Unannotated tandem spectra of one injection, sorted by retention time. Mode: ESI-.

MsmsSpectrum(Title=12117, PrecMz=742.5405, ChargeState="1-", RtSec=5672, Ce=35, productMz=np.array([255.2525,256.3059,279.2249,280.3074,480.2654,481.3065,507.3522]), rel_int=np.array([27.20,4.64,100.00,22.17,12.16,3.84,24.50]))

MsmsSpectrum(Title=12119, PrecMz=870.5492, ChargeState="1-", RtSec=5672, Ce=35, productMz=np.array([812.3668,826.4051,828.3112]), rel_int=np.array([100.00,69.87,3.68]))

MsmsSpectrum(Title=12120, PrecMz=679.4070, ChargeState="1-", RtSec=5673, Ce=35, productMz=np.array([211.0482,212.2653,249.1640,250.2628,253.1574,281.0880,330.6844,415.3581,416.4520,425.4802,429.2814,430.2696,447.1420,448.2907,484.9939,486.0775,605.6473,616.4200,634.3884,635.6252,661.6347,662.7343]), rel_int=np.array([100.00,29.44,66.06,16.71,13.93,6.66,5.22,8.43,6.09,5.24,48.88,19.32,59.91,30.79,8.53,10.27,5.02,4.10,4.71,6.79,16.87,8.11]))

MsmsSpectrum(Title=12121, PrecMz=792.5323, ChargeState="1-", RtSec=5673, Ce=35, productMz=np.array([537.4489,742.9183,743.6329,775.5090]), rel_int=np.array([6.13,16.75,100.00,3.47]))

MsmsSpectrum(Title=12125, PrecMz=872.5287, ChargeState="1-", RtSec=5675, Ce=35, productMz=np.array([812.4096,826.3860]), rel_int=np.array([100.00,55.13]))

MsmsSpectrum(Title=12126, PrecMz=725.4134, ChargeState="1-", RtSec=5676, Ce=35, productMz=np.array([254.9312,280.2487,297.2217,329.3551,367.4264,463.4791,476.2701,478.4764,485.9968,581.5624,591.1315,593.3848,595.1270,603.7040,647.4627,665.0096,665.7307,679.2839,681.1967,705.0760,706.5087,707.4863]), rel_int=np.array([42.09,40.50,47.66,45.63,54.79,73.44,33.15,42.38,38.55,34.96,51.12,98.29,33.03,61.62,50.68,38.53,45.73,80.71,90.97,58.74,79.54,100.00]))

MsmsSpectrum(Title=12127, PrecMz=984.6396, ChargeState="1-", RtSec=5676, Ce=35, productMz=np.array([361.2851,484.4657,555.8016,742.5174,867.0371,879.9314,963.8779,966.4077]), rel_int=np.array([33.62,39.94,100.00,60.89,23.85,51.37,23.80,80.71]))

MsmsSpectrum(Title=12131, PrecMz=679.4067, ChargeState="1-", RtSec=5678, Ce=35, productMz=np.array([211.1186,212.2443,235.1954,249.1584,250.2209,380.9736,415.4810,416.4692,429.2246,430.2821,443.4252,444.3054,447.3325,448.2208,484.9757,486.3054,621.6328,651.9283,661.6081]), rel_int=np.array([100.00,21.67,3.92,78.47,25.98,3.40,20.06,6.18,47.95,17.29,5.46,3.25,48.46,25.51,19.54,4.17,4.38,3.07,11.63]))

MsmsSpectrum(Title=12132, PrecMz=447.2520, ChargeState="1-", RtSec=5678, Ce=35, productMz=np.array([211.1712,279.2798]), rel_int=np.array([5.73,100.00]))

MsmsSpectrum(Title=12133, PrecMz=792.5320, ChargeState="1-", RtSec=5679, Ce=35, productMz=np.array([742.5153]), rel_int=np.array([100.00]))

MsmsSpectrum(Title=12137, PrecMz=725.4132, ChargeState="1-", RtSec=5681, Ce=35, productMz=np.array([223.1194,235.0626,249.2867,255.2160,279.2466,311.1940,343.3549,409.3034,447.2846,465.0975,469.1918,483.3679,551.2398,561.3670,579.5707,619.4571,657.3467,675.5103,679.1244,705.0115,706.5319,707.5945]), rel_int=np.array([40.38,18.23,21.41,20.69,76.71,22.52,32.03,60.40,31.91,19.12,19.80,22.51,19.96,53.42,19.06,41.21,44.29,100.00,77.20,90.62,76.61,71.68]))

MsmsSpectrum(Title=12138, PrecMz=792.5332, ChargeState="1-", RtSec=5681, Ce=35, productMz=np.array([742.4715,773.7681,774.4559]), rel_int=np.array([100.00,3.37,3.65]))

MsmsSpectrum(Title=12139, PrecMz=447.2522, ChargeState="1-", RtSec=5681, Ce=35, productMz=np.array([185.0606,211.2319,253.1423,403.4057,429.4257]), rel_int=np.array([10.17,100.00,10.60,5.52,8.60]))

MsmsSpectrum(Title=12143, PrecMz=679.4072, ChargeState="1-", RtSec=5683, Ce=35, productMz=np.array([211.1930,249.2940,253.1263,415.4009,429.2148,443.4689,447.1546,461.5641,485.1586,635.4106,661.3992]), rel_int=np.array([100.00,94.19,8.79,14.86,48.88,5.11,61.23,3.71,10.89,4.46,6.13]))

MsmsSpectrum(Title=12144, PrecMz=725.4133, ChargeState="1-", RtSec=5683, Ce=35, productMz=np.array([293.1620,295.2684,313.3086,365.2665,379.2883,427.3351,444.0125,461.4437,645.3366,650.7462,662.1661,663.6442,664.9145,678.2435,679.1945,680.8370,681.7942,688.4763,693.6941,705.0255,707.5153,710.7380]), rel_int=np.array([13.06,16.81,9.11,9.76,10.15,8.35,11.90,15.16,19.03,7.29,10.22,24.08,8.73,8.73,100.00,26.37,10.76,17.26,11.60,53.22,24.91,9.72]))

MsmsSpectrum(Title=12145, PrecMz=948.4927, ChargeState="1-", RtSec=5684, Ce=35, productMz=np.array([357.3491,553.2918,607.6736,634.8088,647.5306,669.4133,778.5329,869.0383,887.1817,888.7092,903.8005]), rel_int=np.array([100.00,47.56,45.09,66.06,50.29,82.03,50.29,63.38,39.87,70.80,23.94]))

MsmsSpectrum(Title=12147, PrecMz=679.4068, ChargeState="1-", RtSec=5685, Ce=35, productMz=np.array([211.0982,249.2025,253.1691,429.2812,443.3809,447.2208,484.9523,635.3347,661.5208]), rel_int=np.array([100.00,84.47,8.05,58.54,3.47,59.86,14.42,3.02,5.12]))

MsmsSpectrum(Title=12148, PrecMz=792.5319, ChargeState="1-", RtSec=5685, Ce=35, productMz=np.array([742.4846]), rel_int=np.array([100.00]))

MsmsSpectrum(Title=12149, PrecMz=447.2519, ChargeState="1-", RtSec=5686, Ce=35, productMz=np.array([211.2008,253.1532,279.2691]), rel_int=np.array([17.04,4.10,100.00]))

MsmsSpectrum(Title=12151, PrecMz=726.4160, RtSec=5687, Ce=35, productMz=np.array([256.3240,277.0158,281.0913,347.2877,395.3248,407.6924,409.4670,429.8363,457.2910,490.1814,560.6012,581.6942,597.5500,642.6055,651.8358,660.0352,663.6561,666.4103,680.2494,685.7263,707.7009,708.3404]), rel_int=np.array([32.71,34.25,36.21,94.29,28.69,26.73,48.85,34.11,36.13,49.22,31.96,24.90,46.04,24.87,54.98,56.54,93.41,42.11,100.00,80.96,47.12,73.54]))

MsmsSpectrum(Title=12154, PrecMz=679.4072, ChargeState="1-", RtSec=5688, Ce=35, productMz=np.array([211.1268,249.2813,253.0839,415.3858,429.2088,447.2058,485.1786]), rel_int=np.array([100.00,89.94,7.49,12.67,55.03,60.21,12.70]))

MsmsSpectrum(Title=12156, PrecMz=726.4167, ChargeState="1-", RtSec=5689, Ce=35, productMz=np.array([267.1903,279.2690,438.3431,492.6772,579.5220,614.2479,616.2733,620.3989,637.8345,665.6524,666.6628,678.5744,680.3633,688.2776,689.6456,691.7051,694.4754,696.6035,698.1937,706.7582,707.7833,709.0799]), rel_int=np.array([18.81,19.30,12.43,22.39,53.61,11.49,18.16,19.80,22.52,18.16,15.72,47.46,74.71,24.60,10.78,12.41,12.42,12.43,18.87,13.94,100.00,11.59]))

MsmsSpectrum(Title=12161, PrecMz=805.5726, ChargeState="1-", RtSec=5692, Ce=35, productMz=np.array([255.2915,743.5115,744.9660,745.6783,759.4908]), rel_int=np.array([3.10,13.15,64.31,100.00,4.18]))

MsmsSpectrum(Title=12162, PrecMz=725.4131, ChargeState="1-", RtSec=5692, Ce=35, productMz=np.array([329.2195,374.4600,426.1059,445.3561,464.3121,493.4476,538.6414,579.4401,583.4783,592.8731,599.7712,664.5390,666.8795,668.1733,680.2646,682.2148,692.3165,694.1970,695.4200,704.5805,707.6726,708.8481]), rel_int=np.array([17.75,22.92,20.81,34.25,41.99,25.90,27.69,54.93,25.17,15.70,23.77,51.37,65.48,19.87,100.00,28.27,26.12,42.43,86.33,48.29,67.68,57.96]))

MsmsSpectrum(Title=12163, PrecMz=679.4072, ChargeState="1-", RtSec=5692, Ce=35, productMz=np.array([211.1614,212.1204,213.1855,249.2481,250.3147,251.2454,281.1380,417.3214,429.2345,430.2841,431.3354,447.1442,448.2567,449.2297,485.8076,486.9898,566.3630,606.7303,621.3734,653.4085,662.4457,663.8522]), rel_int=np.array([63.28,75.49,22.96,100.00,43.07,33.42,10.12,25.61,17.66,46.85,46.02,24.98,59.38,34.52,7.30,16.50,6.17,7.87,7.78,6.64,8.04,11.31]))

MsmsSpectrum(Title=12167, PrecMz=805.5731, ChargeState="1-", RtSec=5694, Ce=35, productMz=np.array([743.4261,744.7006,745.5380]), rel_int=np.array([6.21,47.95,100.00]))

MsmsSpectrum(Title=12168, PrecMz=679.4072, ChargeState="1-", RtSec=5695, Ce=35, productMz=np.array([211.1802,212.1592,213.1746,249.2372,250.1928,251.2717,253.0684,280.9447,415.3383,429.3207,430.2422,431.2529,447.2297,448.3129,449.3071,484.9254,485.8920,487.0475,545.5714,606.7672,662.9677,663.7158]), rel_int=np.array([88.13,100.00,9.75,38.45,45.24,18.68,6.83,5.89,3.74,8.07,30.59,26.81,24.74,58.30,41.58,10.10,7.60,10.24,5.13,4.75,5.50,3.82]))

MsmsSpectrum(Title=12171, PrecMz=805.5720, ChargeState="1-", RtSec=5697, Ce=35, productMz=np.array([743.6290,744.6871,745.5854,759.5436]), rel_int=np.array([6.87,33.98,100.00,3.43]))

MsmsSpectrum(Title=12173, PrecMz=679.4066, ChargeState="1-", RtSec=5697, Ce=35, productMz=np.array([211.2047,212.1766,213.2687,247.1246,249.1646,250.1678,254.1381,368.8885,416.4953,429.2258,430.2516,431.3361,444.3820,445.7121,447.3903,448.3537,449.3330,481.0493,487.0544,581.8700,619.0456,663.5887]), rel_int=np.array([100.00,46.44,14.37,5.72,39.23,42.26,6.22,5.45,4.68,7.54,15.94,57.71,5.96,4.82,21.03,39.58,34.57,10.02,12.72,4.29,4.35,13.23]))

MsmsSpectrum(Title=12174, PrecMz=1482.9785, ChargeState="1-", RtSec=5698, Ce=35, productMz=np.array([726.1589,1024.5861,1251.5757]), rel_int=np.array([75.20,100.00,59.91]))

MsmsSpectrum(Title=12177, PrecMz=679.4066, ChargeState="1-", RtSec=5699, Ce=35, productMz=np.array([211.1525,249.1809,253.1124,415.3578,416.4643,429.1877,430.1887,443.3378,447.2120,461.4960,485.1437,651.1638,661.3777]), rel_int=np.array([100.00,85.16,8.20,30.86,6.67,58.20,3.30,7.78,67.09,3.06,16.70,3.18,4.54]))

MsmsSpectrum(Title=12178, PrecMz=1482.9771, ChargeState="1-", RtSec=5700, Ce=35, productMz=np.array([977.7001]), rel_int=np.array([100.00]))

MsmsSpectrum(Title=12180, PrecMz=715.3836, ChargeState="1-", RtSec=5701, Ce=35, productMz=np.array([211.2693,249.2427,255.3121,429.3318,447.2725,679.1456,697.4849,699.6887]), rel_int=np.array([7.17,11.13,3.51,9.66,6.84,100.00,4.39,4.63]))

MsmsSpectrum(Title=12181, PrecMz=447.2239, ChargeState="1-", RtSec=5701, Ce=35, productMz=np.array([211.1673,253.1245,279.2714]), rel_int=np.array([56.69,15.66,100.00]))

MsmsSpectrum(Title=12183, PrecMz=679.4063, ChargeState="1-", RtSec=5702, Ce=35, productMz=np.array([211.1235,249.2232,253.1530,415.4522,416.5056,429.2411,443.3680,447.1913,461.4263,485.0102,661.4930]), rel_int=np.array([100.00,71.53,7.12,33.47,6.14,61.72,12.15,64.36,3.72,14.20,4.41]))

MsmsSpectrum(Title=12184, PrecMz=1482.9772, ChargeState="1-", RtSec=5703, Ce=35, productMz=np.array([926.9395,1151.9531,1251.8743]), rel_int=np.array([61.08,84.08,100.00]))

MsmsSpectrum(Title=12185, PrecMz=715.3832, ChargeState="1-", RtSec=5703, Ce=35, productMz=np.array([211.1831,429.1802,447.0651,679.2039,699.6899]), rel_int=np.array([9.94,7.34,5.20,100.00,4.16]))

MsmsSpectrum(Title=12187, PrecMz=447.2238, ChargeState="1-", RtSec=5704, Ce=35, productMz=np.array([183.0887,211.2297,253.0228,279.2671]), rel_int=np.array([3.05,78.66,17.41,100.00]))

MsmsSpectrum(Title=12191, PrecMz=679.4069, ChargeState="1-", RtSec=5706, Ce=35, productMz=np.array([211.1643,249.2172,253.1445,415.3857,425.5220,429.1895,443.3360,447.2561,461.4509,485.0455,661.4199]), rel_int=np.array([100.00,81.45,10.93,32.28,3.02,63.96,6.23,68.07,4.28,15.55,3.93]))

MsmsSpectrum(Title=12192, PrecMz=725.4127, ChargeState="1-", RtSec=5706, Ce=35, productMz=np.array([249.1524,429.1935,447.4149,579.5598,679.1606,706.3416]), rel_int=np.array([4.71,7.86,3.20,3.32,100.00,5.42]))

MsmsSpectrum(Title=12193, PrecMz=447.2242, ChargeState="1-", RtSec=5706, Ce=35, productMz=np.array([211.1487,253.0933,279.2480]), rel_int=np.array([90.28,18.24,100.00]))

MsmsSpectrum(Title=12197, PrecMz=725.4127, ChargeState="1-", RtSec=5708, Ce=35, productMz=np.array([211.1659,249.2072,429.1703,447.2009,679.2664,707.5585]), rel_int=np.array([3.85,6.39,4.54,8.19,100.00,3.26]))

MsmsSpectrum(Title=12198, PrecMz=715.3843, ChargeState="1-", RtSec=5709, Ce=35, productMz=np.array([211.1911,249.2697,429.4142,447.1301,461.4164,679.1816,697.4279,699.6556]), rel_int=np.array([9.30,16.98,5.50,6.31,3.14,100.00,4.79,4.47]))

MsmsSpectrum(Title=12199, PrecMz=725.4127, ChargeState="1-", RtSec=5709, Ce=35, productMz=np.array([211.1874,250.1498,279.2035,326.1026,396.4030,425.7248,427.7831,446.3748,461.3792,555.1378,565.7745,579.6126,611.4797,615.4755,639.3502,662.9540,667.8041,681.0991,683.6574,697.7747,706.9268,709.3692]), rel_int=np.array([17.30,6.26,27.29,6.93,10.97,6.62,14.37,13.71,5.93,10.79,7.83,14.64,5.71,23.73,6.27,11.37,5.94,100.00,8.94,5.62,7.63,37.60]))

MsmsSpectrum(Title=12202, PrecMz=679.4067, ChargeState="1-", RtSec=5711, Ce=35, productMz=np.array([211.2318,249.2172,253.2169,415.4420,429.2170,443.3417,447.2150,485.1306]), rel_int=np.array([100.00,86.18,8.37,12.31,53.66,3.41,63.67,12.55]))

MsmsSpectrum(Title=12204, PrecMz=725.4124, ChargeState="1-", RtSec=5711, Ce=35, productMz=np.array([211.0608,249.2162,447.3263,679.1513]), rel_int=np.array([5.61,4.06,8.67,100.00]))

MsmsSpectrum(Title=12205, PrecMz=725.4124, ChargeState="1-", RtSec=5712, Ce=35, productMz=np.array([279.0992,325.2634,430.9312,439.1767,449.4908,455.0981,465.1785,509.0519,523.2927,533.2540,580.6145,585.3191,667.4739,681.2137,683.6288,708.5761,709.4751,711.4573]), rel_int=np.array([16.00,6.09,21.50,3.78,3.78,8.12,6.71,4.55,9.00,10.36,7.46,7.10,16.60,100.00,6.58,3.78,32.71,12.52]))

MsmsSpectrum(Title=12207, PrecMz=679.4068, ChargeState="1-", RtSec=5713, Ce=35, productMz=np.array([211.1119,235.0919,249.2993,253.1336,415.4548,429.3234,447.1870,485.1931]), rel_int=np.array([100.00,3.26,79.49,7.51,12.38,50.83,68.46,10.44]))

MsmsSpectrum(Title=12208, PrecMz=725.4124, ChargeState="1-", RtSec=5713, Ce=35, productMz=np.array([211.1025,429.2558,447.3577,467.7013,507.7696,535.1852,679.5944,680.2728,707.5419]), rel_int=np.array([5.78,6.18,6.21,3.67,4.22,3.64,36.57,100.00,3.31]))

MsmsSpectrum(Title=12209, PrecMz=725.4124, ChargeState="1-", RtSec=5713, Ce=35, productMz=np.array([207.1793,210.9485,248.9042,279.1363,351.3120,403.3533,430.2860,490.9446,562.1696,594.2995,622.3619,651.3597,655.4446,663.1573,667.1526,679.4190,680.5678,681.4785,683.2621,709.0109,709.7468,711.5908]), rel_int=np.array([4.66,12.89,3.83,3.80,5.48,7.77,5.48,6.11,4.86,5.33,3.78,3.78,5.24,9.69,9.71,4.06,13.79,100.00,9.46,14.88,13.06,7.21]))

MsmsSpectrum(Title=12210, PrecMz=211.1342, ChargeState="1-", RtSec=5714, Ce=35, productMz=np.array([167.1597,183.2130,193.1507]), rel_int=np.array([10.00,100.00,27.59]))

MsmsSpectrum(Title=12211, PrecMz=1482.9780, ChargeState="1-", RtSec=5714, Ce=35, productMz=np.array([1252.9451,1466.0886]), rel_int=np.array([100.00,29.20]))

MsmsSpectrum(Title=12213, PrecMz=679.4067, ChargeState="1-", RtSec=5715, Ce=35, productMz=np.array([211.1300,249.2312,253.0965,415.3870,429.2535,447.2396,485.1339,661.4770]), rel_int=np.array([100.00,79.25,9.42,12.15,51.81,66.16,12.02,3.16]))

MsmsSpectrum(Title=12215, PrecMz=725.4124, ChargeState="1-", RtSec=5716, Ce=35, productMz=np.array([211.0642,212.2559,447.2913,679.1208,680.2111,707.9010,708.5622]), rel_int=np.array([7.04,4.15,5.38,23.45,100.00,3.06,5.85]))

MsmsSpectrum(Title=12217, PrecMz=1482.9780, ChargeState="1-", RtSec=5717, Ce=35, productMz=np.array([981.0928]), rel_int=np.array([100.00]))

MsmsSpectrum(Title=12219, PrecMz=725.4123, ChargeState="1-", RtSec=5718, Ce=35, productMz=np.array([249.2785,429.2275,430.3658,447.2404,665.5671,679.3245,680.2856,681.2689,708.4693]), rel_int=np.array([3.79,3.34,3.11,7.76,3.03,41.04,100.00,3.02,3.38]))

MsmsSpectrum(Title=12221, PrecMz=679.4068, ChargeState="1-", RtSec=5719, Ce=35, productMz=np.array([211.0433,212.2064,213.1605,249.2607,250.1883,251.2484,254.2337,280.9681,331.0879,369.3846,416.3704,417.4670,429.4639,430.3150,431.2264,448.1246,449.2078,481.0623,486.1102,487.2518,662.6694,663.5214]), rel_int=np.array([100.00,72.90,12.05,77.64,67.38,22.40,10.02,8.01,8.06,13.53,21.96,24.63,11.67,44.07,41.04,31.01,56.20,11.16,11.71,18.26,16.08,8.46]))

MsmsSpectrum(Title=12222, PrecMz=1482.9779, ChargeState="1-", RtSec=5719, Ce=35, productMz=np.array([1246.6570]), rel_int=np.array([100.00]))

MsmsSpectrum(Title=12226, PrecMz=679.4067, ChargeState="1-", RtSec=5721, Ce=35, productMz=np.array([211.2020,212.1566,213.2215,249.2099,250.3137,251.2924,255.2221,281.2247,331.2029,416.2306,429.4343,430.3920,431.2203,445.4778,447.3571,448.2568,449.3260,480.7959,486.2845,487.0941,534.5638,663.5422]), rel_int=np.array([100.00,57.08,42.33,62.84,57.18,21.28,8.31,9.71,11.82,16.19,10.45,49.83,44.58,9.20,16.97,53.27,51.27,18.37,8.85,15.49,12.19,22.01]))

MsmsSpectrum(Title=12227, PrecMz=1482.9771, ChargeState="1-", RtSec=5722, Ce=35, productMz=np.array([1270.0396,1460.3795]), rel_int=np.array([18.86,100.00]))

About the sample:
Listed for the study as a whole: Petroselinum crispum, blank sample
Acquired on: LTQ-FT (Thermo Fisher Scientific)
Sample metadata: tissue: shoot; cultivar: Paramount; treatment: greenhouse grown, 34S labeled; organism: Petroselinum crispum
Project: LC-MS analysis of parsley
